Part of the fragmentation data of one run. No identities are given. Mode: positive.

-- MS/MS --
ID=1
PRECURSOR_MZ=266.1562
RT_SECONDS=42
mass/charge;Abund
73.028;6
84.961;15
85.033;8
87.044;17
97.045;8
98.064;6
99.043;6
101.018;5
104.106;92
105.107;7
122.077;6
126.977;6
138.976;15
140.920;5
154.968;11
156.966;4
174.979;5
182.966;22
183.958;9
184.961;15
186.919;5
198.937;9
200.972;43
201.971;9
202.977;11
214.919;7
218.988;14
220.980;8
225.970;5
234.972;5
266.159;100

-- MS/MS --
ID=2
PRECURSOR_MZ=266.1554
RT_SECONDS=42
mass/charge;Abund
60.079;5
73.028;7
84.960;14
85.028;14
87.043;37
97.027;4
99.044;11
104.106;100
105.109;6
108.964;4
109.030;7
126.972;4
127.037;4
138.971;6
144.990;4
154.968;5
155.966;3
156.964;5
158.928;7
172.983;5
182.963;25
183.963;14
184.966;10
198.944;6
200.972;31
201.971;13
202.008;3
202.970;7
214.917;9
216.956;3
218.984;16
219.981;9

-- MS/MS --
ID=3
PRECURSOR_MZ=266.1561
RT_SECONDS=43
mass/charge;Abund
69.037;3
73.029;6
81.041;2
83.980;2
84.958;3
85.028;9
87.044;14
87.075;2
88.054;2
97.028;2
99.046;6
101.020;2
104.108;63
105.110;5
122.095;1
126.971;2
127.037;4
129.061;2
138.972;2
140.912;2
141.072;1
144.984;1
154.965;4
172.980;2
182.963;11
183.963;5
184.961;2
200.976;6
201.973;4
202.970;3
214.925;2
218.981;8
220.005;2
220.989;3
221.989;2
266.160;100

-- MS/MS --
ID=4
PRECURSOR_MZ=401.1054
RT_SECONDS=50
mass/charge;Abund
203.053;14
205.068;21
206.065;5
209.057;4
219.086;23
220.083;6
221.044;15
239.083;5
401.109;100

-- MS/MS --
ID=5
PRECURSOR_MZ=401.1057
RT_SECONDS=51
mass/charge;Abund
203.054;10
205.069;17
206.073;2
207.072;2
218.071;3
219.083;10
220.051;2
220.088;3
221.039;4
222.103;2
239.052;6
301.094;3
401.106;100

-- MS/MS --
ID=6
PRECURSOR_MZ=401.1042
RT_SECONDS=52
mass/charge;Abund
85.025;4
135.038;5
141.050;4
181.058;4
185.045;4
203.053;12
205.073;17
206.072;5
216.119;4
217.069;4
219.080;10
221.048;10
239.048;4
281.030;5
401.107;100

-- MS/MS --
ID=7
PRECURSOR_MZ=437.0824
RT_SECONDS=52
mass/charge;Abund
185.057;8
203.052;10
221.043;6
239.040;7
246.106;7
257.005;11
276.039;5
383.094;5
401.110;11
401.164;6
437.082;100

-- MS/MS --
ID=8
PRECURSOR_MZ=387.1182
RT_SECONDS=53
mass/charge;Abund
91.075;4
163.042;4
189.052;5
191.137;4
203.056;7
205.068;38
206.089;5
207.065;4
207.147;4
225.071;6
385.150;7
387.123;100

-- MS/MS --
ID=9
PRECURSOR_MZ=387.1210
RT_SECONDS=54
mass/charge;Abund
73.035;46
123.059;23
135.094;24
167.062;25
189.053;57
203.055;100
205.068;88
207.057;88
385.168;29

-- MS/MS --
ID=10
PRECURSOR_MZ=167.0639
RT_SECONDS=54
mass/charge;Abund
67.053;11
77.039;33
78.039;5
79.053;13
79.077;7
81.033;100
82.039;5
83.053;11
91.057;16
93.070;20
95.045;11
95.084;8
97.065;7
98.073;7
103.051;14
105.046;7
109.040;7
111.040;5
120.082;18
121.062;27
123.046;7

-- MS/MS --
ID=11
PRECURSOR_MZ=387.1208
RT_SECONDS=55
mass/charge;Abund
73.063;17
94.071;16
99.039;17
109.025;17
139.009;21
147.057;23
153.083;20
163.035;30
167.098;15
188.034;17
188.076;30
189.051;24
203.061;50
205.069;44
207.063;100
357.204;17
372.164;15
385.150;43

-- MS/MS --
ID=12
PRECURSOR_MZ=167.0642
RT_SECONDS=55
mass/charge;Abund
67.054;12
77.038;27
79.056;15
81.033;100
81.070;4
82.034;7
83.049;4
91.054;31
93.069;13
95.050;9
95.086;10
96.043;5
97.062;7
103.055;12
105.042;4
107.050;4
109.028;10
109.069;4
120.082;22
121.065;10
121.090;9

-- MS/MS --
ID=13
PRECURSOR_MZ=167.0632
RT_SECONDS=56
mass/charge;Abund
67.053;8
69.031;5
77.039;30
79.055;34
81.033;100
81.070;7
91.055;29
93.070;23
95.048;7
95.090;7
103.052;17
105.040;4
109.028;12
120.081;32
121.070;23
149.058;8

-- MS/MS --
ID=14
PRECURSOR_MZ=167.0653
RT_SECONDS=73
mass/charge;Abund
67.055;8
77.039;16
78.044;7
79.053;10
81.034;100
91.056;24
93.070;15
95.049;5
97.060;5
103.059;9
105.045;6
109.028;8
120.082;19
121.066;19
125.070;5
137.018;5

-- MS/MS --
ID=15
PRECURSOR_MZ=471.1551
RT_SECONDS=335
mass/charge;Abund
71.049;35
85.029;39
129.055;23
131.084;3
147.067;8
151.056;3
163.040;100
164.043;11
165.043;4
181.049;4
207.139;4
273.083;4
325.090;11

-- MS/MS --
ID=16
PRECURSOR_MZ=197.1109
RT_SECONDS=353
mass/charge;Abund
67.056;6
77.037;6
79.052;16
81.067;19
91.053;50
92.064;8
93.070;61
94.069;7
95.049;8
95.089;8
103.053;5
105.069;79
106.073;7
107.086;100
108.093;6
109.063;10
111.049;6
119.083;22
120.088;6
121.063;8
121.100;10
123.111;16
131.084;8
133.100;100
134.103;15
135.116;20
137.099;9
151.106;10
161.094;23
162.088;9
179.113;18

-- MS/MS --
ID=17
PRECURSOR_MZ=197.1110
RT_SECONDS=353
mass/charge;Abund
67.056;12
77.039;13
79.053;10
81.068;15
85.063;7
91.054;63
92.060;8
93.069;36
95.051;11
95.087;14
105.042;6
105.070;60
106.072;8
107.086;96
109.069;12
109.102;15
115.057;5
117.072;5
119.053;7
119.084;17
121.066;9
133.101;100
133.157;6
134.105;6
135.081;5
135.116;21
146.076;8
161.097;31
164.076;5
179.108;23
180.114;12

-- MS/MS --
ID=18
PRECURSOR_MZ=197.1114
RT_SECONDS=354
mass/charge;Abund
59.048;4
67.053;11
69.080;4
77.038;6
79.053;13
81.073;6
82.074;5
91.054;51
93.070;21
95.047;8
95.088;4
105.069;66
106.074;6
107.086;68
109.067;7
109.097;6
110.063;6
113.076;4
117.069;8
118.076;6
119.057;6
119.089;19
123.045;6
123.116;6
131.089;6
133.101;100
134.105;9
135.079;4
135.120;11
137.099;4
146.077;6
151.120;7
161.096;22
179.107;24

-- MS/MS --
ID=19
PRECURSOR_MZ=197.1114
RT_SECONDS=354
mass/charge;Abund
67.051;8
68.996;4
79.053;11
81.069;11
91.054;52
93.068;29
94.073;6
95.048;12
95.085;4
105.069;55
106.070;4
107.087;75
108.087;8
109.064;11
109.113;6
117.071;4
118.077;4
119.052;9
119.086;10
120.093;4
121.064;4
121.103;4
123.046;4
123.117;4
131.084;10
133.101;100
134.103;16
135.118;18
137.057;4
144.085;4
146.099;4
151.102;6
161.096;25
162.095;5
179.106;17
180.111;4

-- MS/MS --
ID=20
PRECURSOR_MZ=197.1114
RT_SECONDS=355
mass/charge;Abund
67.057;5
77.038;7
79.053;12
81.068;21
91.056;24
92.054;4
93.069;37
94.068;5
95.047;6
95.085;8
105.070;70
106.074;5
107.087;67
108.086;5
109.064;5
109.103;12
119.049;8
119.084;11
120.091;5
123.044;6
123.116;7
131.088;6
133.031;4
133.102;100
134.103;13
135.081;6
135.118;16
137.054;7
137.096;5
143.085;6
151.113;9
161.095;22
179.107;21
180.109;4

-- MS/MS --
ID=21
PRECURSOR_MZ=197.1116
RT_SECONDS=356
mass/charge;Abund
67.054;14
69.035;10
69.068;5
77.039;15
79.054;12
81.069;13
91.054;63
92.057;5
93.071;43
94.073;9
95.049;16
103.052;5
105.069;84
106.072;10
107.050;5
107.085;100
108.088;7
109.106;7
110.101;5
115.049;5
117.067;7
118.076;7
119.050;8
119.083;18
121.065;7
131.086;10
133.101;92
134.105;11
135.114;18
143.078;7
151.110;8
161.094;26
179.106;19
180.110;7

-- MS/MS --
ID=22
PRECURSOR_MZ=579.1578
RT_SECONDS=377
mass/charge;Abund
71.048;5
85.030;4
129.055;9
147.063;2
271.061;100
272.063;16
273.075;11
433.111;52
434.111;11
568.683;2

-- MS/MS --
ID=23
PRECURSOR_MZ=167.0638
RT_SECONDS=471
mass/charge;Abund
65.039;6
71.014;5
77.038;100
78.040;9
79.053;18
80.055;5
81.034;18
91.055;94
92.057;10
93.070;77
95.053;11
97.062;5
103.054;6
105.042;24
121.031;10
121.068;16

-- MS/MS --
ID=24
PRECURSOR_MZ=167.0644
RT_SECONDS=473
mass/charge;Abund
65.042;7
67.051;8
77.038;77
78.044;9
79.051;11
81.034;9
81.075;4
91.055;100
92.057;5
93.071;27
95.013;4
95.048;16
103.053;8
105.047;9
109.102;4
121.064;15
123.044;4
149.058;4

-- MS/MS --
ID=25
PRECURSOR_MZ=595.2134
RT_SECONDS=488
mass/charge;Abund
71.049;21
75.047;5
85.030;31
87.041;6
129.054;34
147.064;14
153.016;5
233.839;6
263.062;6
285.075;85
286.084;20
287.091;100
288.094;30
329.106;7
330.108;5
397.135;9
415.141;8
416.153;6
447.122;44
447.183;14
448.131;21
449.134;10

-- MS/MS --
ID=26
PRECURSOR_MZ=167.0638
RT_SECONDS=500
mass/charge;Abund
65.039;6
67.056;2
77.038;100
78.042;6
79.054;8
81.032;14
91.054;90
92.057;7
93.070;55
94.074;3
95.012;4
95.049;9
103.055;10
105.045;10
107.050;3
109.063;2
121.066;14
131.047;4

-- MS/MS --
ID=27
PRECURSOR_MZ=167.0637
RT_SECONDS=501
mass/charge;Abund
65.038;4
67.054;5
77.038;100
78.042;7
79.054;10
81.033;15
91.054;95
92.057;7
93.070;64
94.074;4
95.014;4
95.049;12
97.062;3
103.055;9
105.044;9
107.050;2
109.066;2
121.064;17
149.057;5

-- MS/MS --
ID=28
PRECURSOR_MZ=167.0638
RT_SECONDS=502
mass/charge;Abund
65.040;5
67.053;3
77.039;100
78.044;8
79.054;8
81.033;13
91.055;89
92.057;6
93.070;48
94.073;4
95.013;3
95.048;11
103.054;7
105.044;9
121.066;14
122.068;3
131.049;3
149.059;3

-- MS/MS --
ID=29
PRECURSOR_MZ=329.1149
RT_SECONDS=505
mass/charge;Abund
69.033;6
77.039;4
81.035;3
85.029;11
91.055;7
93.070;38
94.073;3
95.086;5
97.026;2
99.043;3
121.065;77
122.070;10
127.038;2
131.050;3
139.090;3
149.059;58
150.064;7
167.070;100
168.075;10

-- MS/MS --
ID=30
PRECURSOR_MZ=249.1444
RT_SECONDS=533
mass/charge;Abund
57.067;8
77.039;20
79.054;9
81.031;7
81.072;6
85.065;17
91.055;49
93.070;45
95.013;6
95.048;3
103.051;10
107.049;16
109.032;7
117.073;4
119.052;7
119.084;3
121.066;100
122.069;9
131.049;15
149.059;56
150.064;6
161.097;4

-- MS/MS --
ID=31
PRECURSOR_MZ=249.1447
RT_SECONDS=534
mass/charge;Abund
57.071;7
67.056;4
77.038;8
78.050;4
79.053;7
81.036;4
81.070;3
85.066;14
91.055;38
93.071;53
94.075;6
95.011;5
103.055;17
107.049;17
108.012;3
109.028;7
119.048;13
119.084;4
121.064;100
122.070;11
131.049;17
137.094;3
149.060;54
150.065;6

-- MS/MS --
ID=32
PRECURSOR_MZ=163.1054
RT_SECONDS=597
mass/charge;Abund
65.039;4
77.035;5
79.053;14
91.053;13
105.071;5
107.049;100
107.083;11
108.051;8
115.064;5

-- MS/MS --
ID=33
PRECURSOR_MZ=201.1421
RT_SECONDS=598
mass/charge;Abund
67.053;15
69.067;16
79.055;20
81.070;100
81.100;8
85.067;5
93.069;8
95.085;71
96.088;5
99.081;13
105.077;8
107.082;5
117.934;5
121.101;6
137.133;29
138.135;7
155.147;9

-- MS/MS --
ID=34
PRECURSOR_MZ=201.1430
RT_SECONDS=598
mass/charge;Abund
67.053;12
69.069;19
77.036;3
79.053;9
81.069;100
82.075;5
85.065;5
95.086;72
96.089;3
99.077;6
105.069;14
107.084;4
107.119;3
109.100;11
110.083;2
110.103;3
121.104;6
123.119;4
137.134;34
138.131;5
147.110;3
155.142;7

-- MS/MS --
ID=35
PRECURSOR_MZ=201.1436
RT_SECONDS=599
mass/charge;Abund
65.037;2
67.056;9
69.069;23
79.054;12
81.070;100
82.074;4
85.064;6
91.054;4
95.086;78
96.087;5
99.079;9
105.071;7
107.083;3
109.062;7
109.101;9
119.083;3
121.100;4
123.117;4
137.133;23
138.134;3
147.116;3
155.144;7

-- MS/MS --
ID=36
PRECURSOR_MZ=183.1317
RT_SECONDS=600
mass/charge;Abund
67.055;16
69.069;16
79.054;17
80.051;3
81.069;100
82.071;8
85.063;5
87.999;3
91.052;3
93.070;9
95.085;71
96.091;3
105.068;9
107.087;3
109.100;14
123.113;4
137.132;22
147.119;3

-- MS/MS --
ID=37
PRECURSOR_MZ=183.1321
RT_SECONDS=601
mass/charge;Abund
53.036;3
67.054;16
69.070;34
79.057;4
81.070;100
82.077;4
93.070;7
95.086;77
96.090;6
99.081;5
105.074;4
109.098;7
117.973;3
121.101;3
137.131;15
138.140;4
147.116;6

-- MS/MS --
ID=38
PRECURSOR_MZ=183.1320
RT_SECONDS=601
mass/charge;Abund
67.055;24
69.070;24
79.052;12
81.070;100
82.071;9
91.058;4
93.067;5
95.086;85
96.085;7
105.070;9
107.089;5
109.103;7
137.131;25
147.115;5

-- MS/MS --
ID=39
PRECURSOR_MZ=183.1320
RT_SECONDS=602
mass/charge;Abund
67.054;30
69.030;5
69.070;20
79.053;18
81.069;100
82.071;7
85.065;5
93.073;6
95.086;91
105.069;11
109.063;4
109.107;14
119.087;5
126.957;5
137.140;14

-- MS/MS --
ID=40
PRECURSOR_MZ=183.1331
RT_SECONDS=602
mass/charge;Abund
67.054;13
69.070;15
79.056;12
81.069;100
82.073;6
93.069;7
95.086;81
96.087;4
105.068;9
109.100;9
123.117;5
137.132;20
147.109;4
179.037;4

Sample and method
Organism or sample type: Myoporum acuminatum
Instrument: micrOTOF-Q II
Sample: material: leaf extract; setting: widespread; phylogenetic clade: ag
Title: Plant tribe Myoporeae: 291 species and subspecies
